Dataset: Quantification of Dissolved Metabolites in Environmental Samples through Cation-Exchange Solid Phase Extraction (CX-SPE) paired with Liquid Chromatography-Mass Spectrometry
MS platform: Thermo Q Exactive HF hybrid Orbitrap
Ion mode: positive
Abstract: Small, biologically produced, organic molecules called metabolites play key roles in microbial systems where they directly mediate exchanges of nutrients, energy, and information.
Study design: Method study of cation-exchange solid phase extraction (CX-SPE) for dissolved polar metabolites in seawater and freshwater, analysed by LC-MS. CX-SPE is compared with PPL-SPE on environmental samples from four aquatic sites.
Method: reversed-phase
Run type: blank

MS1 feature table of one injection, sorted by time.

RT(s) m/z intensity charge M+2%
68 111.092 7.9e4 - -
68 307.006 5.2e5 1 -
68 120.081 2.9e5 - -
68 348.033 2.9e5 1 -
68 110.522 1.2e5 - -
68 100.510 1.1e5 - -
68 214.253 9.9e4 - -
68 318.983 8.7e4 - -
68 283.990 8.5e4 - -
68 151.087 7.0e4 - -
68 218.175 6.4e4 - -
68 325.017 2.3e5 - -
68 322.979 1.4e5 - -
68 230.970 9.5e4 - -
68 302.001 8.2e4 - -
68 179.082 6.5e4 - -
68 168.138 6.2e4 - -
69 144.102 4.0e5 - -
69 139.087 2.2e5 - -
69 222.076 1.3e5 - -
69 185.559 6.3e4 - -
69 184.097 6.2e4 - -
69 132.102 1.9e5 - -
69 152.071 1.2e5 - -
69 146.118 6.7e4 - -
70 222.149 1.3e5 - -
70 99.014 1.0e5 - -
70 208.133 8.5e4 - -
70 171.063 6.2e4 - -
71 122.097 3.5e5 - -
71 103.087 1.5e5 - -
71 169.086 7.3e4 - -
71 183.989 6.9e4 - -
71 149.955 1.4e5 - -
71 151.953 1.4e5 - -
71 137.071 8.6e4 - -
72 180.066 1.3e5 - -
72 165.112 2.7e5 - -
72 210.170 1.7e5 - -
72 110.522 9.8e4 - -
72 182.139 7.4e4 - -
72 187.094 2.8e5 - -
72 155.118 8.3e4 - -
73 97.029 2.8e5 - -
73 140.071 1.8e5 - -
73 187.050 9.7e4 - -
73 194.081 8.6e4 - -
73 211.108 6.4e4 - -
73 117.091 2.1e5 - -
73 148.039 2.0e5 - -
73 152.128 1.5e5 - -
73 188.032 1.2e5 - -
73 219.054 6.8e4 - -
73 166.123 6.4e4 - -
73 116.547 6.1e4 - -
74 130.006 3.7e5 - -
74 110.522 1.0e5 - -
74 213.925 1.3e5 - -
74 199.115 1.0e5 - -
75 183.113 1.9e5 - -
75 230.048 2.0e5 - -
75 162.066 8.1e4 - -
75 233.064 6.1e4 - -
75 311.031 6.1e4 - -
76 232.058 4.4e5 1 -
76 254.040 6.7e4 - -
76 166.050 2.2e5 - -
76 124.076 2.5e5 - -
76 138.091 1.8e5 - -
76 99.081 1.2e5 - -
76 132.004 1.2e5 - -
76 119.049 7.4e4 - -
77 138.055 2.4e5 - -
77 127.076 1.4e5 - -
77 189.066 1.2e5 - -
77 214.125 1.2e5 - -
77 197.100 4.0e5 1 -
77 214.143 7.4e4 - -
77 146.060 6.1e4 - -
77 203.059 3.4e5 - -
77 244.086 2.4e5 - -
77 140.570 8.5e4 - -
77 219.032 8.2e4 - -
77 120.057 7.1e4 - -
78 136.051 3.8e5 - -
78 221.070 1.3e5 - -
78 129.063 1.0e5 - -
78 99.014 8.4e4 - -
78 206.085 6.5e4 - -
78 140.034 3.8e5 - -
78 139.050 2.4e5 - -
78 107.086 2.1e5 - -
78 110.522 1.1e5 - -
78 206.175 1.5e5 - -
78 250.144 1.3e5 - -
78 245.070 9.3e4 - -
78 304.007 6.8e4 - -
78 134.060 4.5e5 1 -
78 106.066 2.3e5 - -
78 158.118 1.1e5 - -
78 224.128 1.1e5 - -
78 129.555 9.7e4 - -
78 141.062 8.7e4 - -
79 99.045 2.7e5 - -
79 133.086 7.2e4 - -
79 214.254 6.9e4 - -
79 277.105 3.1e5 - -
79 264.160 1.2e5 - -
79 163.050 3.1e5 - -
79 147.055 2.0e5 - -
79 201.110 1.5e5 - -
79 139.052 1.1e5 - -
79 110.522 1.1e5 - -
79 222.528 8.2e4 - -
79 323.102 7.4e4 - -
79 177.112 6.8e4 - -
79 179.128 6.8e4 - -
80 270.155 1.7e5 - -
80 139.982 1.3e5 - -
80 173.955 8.5e4 - -
80 138.555 8.3e4 - -
80 174.066 6.6e4 - -
80 249.055 6.0e4 - -
80 298.186 2.1e5 - -
80 173.129 1.1e5 - -
80 170.081 9.2e4 - -
80 175.953 8.6e4 - -
80 231.120 8.4e4 - -
80 183.989 7.0e4 - -
80 208.028 1.7e5 - -
80 129.055 9.6e4 - -
81 316.197 3.5e5 1 -
81 275.110 1.5e5 - -
81 110.522 1.2e5 - -
81 127.047 6.4e4 - -
81 153.055 6.4e4 - -
81 253.128 1.8e5 - -
81 210.044 6.8e4 - -
81 127.076 1.6e5 - -
81 344.228 9.0e4 - -
81 244.058 6.3e4 - -
82 267.134 3.7e5 1 -
82 162.055 2.0e5 - -
82 303.142 1.6e5 - -
82 312.012 8.4e4 - -
82 184.133 3.9e5 1 -
82 336.994 3.6e5 1 -
82 222.076 2.0e5 - -
82 183.102 1.9e5 - -
82 150.085 1.7e5 - -
82 316.017 1.4e5 - -
82 367.028 1.2e5 - -
82 493.078 6.7e4 - -
82 264.181 6.6e4 - -
82 204.066 6.0e4 - -
82 116.017 4.2e5 - -
82 339.033 3.9e5 - -
82 166.086 2.9e5 - -
82 298.006 2.0e5 - -
82 187.050 1.8e5 - -
82 497.037 1.7e5 - -
82 332.999 1.5e5 - -
82 305.044 1.0e5 - -
82 326.001 9.4e4 - -
82 327.039 6.7e4 - -
82 252.087 6.0e4 - -
83 252.144 1.1e5 - -
83 183.989 6.3e4 - -
83 126.092 4.2e5 - -
83 244.986 1.9e5 - -
83 211.115 1.5e5 - -
83 228.142 6.9e4 - -
83 248.051 6.4e4 - -
83 113.060 3.3e5 - -
83 164.046 1.7e5 - -
83 196.061 7.0e4 - -
83 148.051 6.3e4 - -
84 110.522 1.3e5 - -
84 184.170 2.3e5 - -
84 147.055 2.1e5 - -
84 97.040 6.4e4 - -
84 122.529 6.3e4 - -
84 157.043 3.1e5 - -
84 143.070 8.9e4 - -
84 121.051 8.5e4 - -
84 137.060 8.3e4 - -
85 131.534 6.7e4 - -
85 178.050 6.4e4 - -
85 169.047 6.4e4 - -
85 254.012 6.2e4 - -
85 226.039 1.4e5 - -
85 174.055 8.8e4 - -
85 168.102 8.1e4 - -
85 197.941 7.2e4 - -
85 242.011 6.5e4 - -
85 127.039 1.3e5 - -
85 134.036 1.1e5 - -
85 222.530 6.3e4 - -
86 230.048 2.7e5 - -
86 173.081 1.3e5 - -
